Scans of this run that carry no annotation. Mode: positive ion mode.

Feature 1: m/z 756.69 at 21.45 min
331.33	3
335.37	3
363.29	3
389.22	2
407.36	4
447.41	8
461.36	11
463.46	10
539.53	2
618.01	4
653.68	5
671.67	90
689.47	100
690.73	3
707.56	3
709.57	4

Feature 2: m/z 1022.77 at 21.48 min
331.34	6
389.45	10
431.42	6
443.58	8
449.33	56
469.46	12
515.34	9
531.44	12
595.49	7
603.61	12
613.68	7
621.60	29
639.56	100
653.77	14
657.59	84
671.54	7
741.67	54
759.85	8
766.87	8
937.80	64
955.67	76
973.62	8

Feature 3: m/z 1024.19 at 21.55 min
293.28	11
387.54	15
405.29	16
432.39	13
449.43	42
450.18	15
451.80	13
482.44	15
596.44	21
621.71	26
622.48	21
629.68	13
639.55	42
640.71	59
657.76	34
658.66	74
672.59	37
742.69	29
920.67	24
938.74	72
956.65	100
974.68	28

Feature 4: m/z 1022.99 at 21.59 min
313.40	5
405.49	12
429.59	7
431.46	4
443.37	9
449.27	43
463.16	5
513.48	8
621.66	38
639.54	78
653.75	5
657.57	100
671.71	7
730.74	6
741.55	39
742.20	9
759.69	8
767.61	9
937.23	12
937.93	40
955.74	96
973.77	6

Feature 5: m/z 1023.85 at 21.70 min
370.47	7
411.38	7
412.52	7
450.37	26
451.41	7
529.66	7
578.64	8
604.87	7
620.69	7
621.74	13
622.65	10
639.65	16
640.55	51
654.71	14
657.40	19
658.57	56
690.46	7
742.56	45
768.64	12
938.73	42
956.69	100
974.85	11

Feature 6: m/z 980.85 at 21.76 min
371.41	6
405.26	6
413.49	9
429.43	5
431.23	8
449.33	52
497.46	9
513.44	9
577.64	6
621.59	39
639.68	58
657.60	70
689.76	5
699.68	35
717.52	5
895.72	40
913.21	10
913.82	100
920.91	6
927.80	7
931.74	8
938.05	7

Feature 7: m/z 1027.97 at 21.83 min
729.79	6
978.09	4
978.91	2
983.94	17
985.02	8
995.96	4
1009.91	100
1010.91	39

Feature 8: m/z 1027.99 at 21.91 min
729.71	4
781.63	4
977.93	6
978.85	3
983.89	20
985.00	9
996.00	3
1009.90	100
1010.88	42

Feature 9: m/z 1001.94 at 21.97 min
630.74	2
727.60	2
745.75	8
934.51	2
951.89	9
952.91	3
957.90	29
958.88	12
969.80	11
970.85	10
983.87	100
984.92	19

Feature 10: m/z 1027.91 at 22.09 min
729.63	6
781.87	4
966.98	2
977.89	5
983.92	16
985.02	10
995.81	3
996.88	2
1009.96	100
1010.98	36

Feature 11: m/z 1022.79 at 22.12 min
295.43	9
331.44	7
387.26	8
389.42	6
425.52	5
429.33	5
431.30	7
443.33	8
449.35	38
469.74	6
603.51	10
621.60	42
638.96	6
639.61	85
653.46	10
657.59	81
671.68	6
741.65	39
766.92	7
937.75	62
955.21	7
955.85	100

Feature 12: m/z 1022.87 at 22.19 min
425.65	6
429.30	5
431.53	4
443.49	11
449.40	25
515.43	6
577.63	8
595.74	6
603.56	6
617.44	4
621.57	42
635.50	6
639.64	67
653.66	6
657.55	100
671.67	6
741.59	41
752.88	7
759.75	4
937.78	37
955.78	84
973.88	9

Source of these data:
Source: Celastrus orbiculatus
Acquired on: Thermo LTQ
Study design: Fractions and isolated compounds from Celastrus orbiculatus were analysed by mass spectrometry, focusing on dihydroagarofuran sesquiterpenoids. No comparison between experimental groups is defined.
Data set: 20200424 Celastrace orbiculatus CBNU
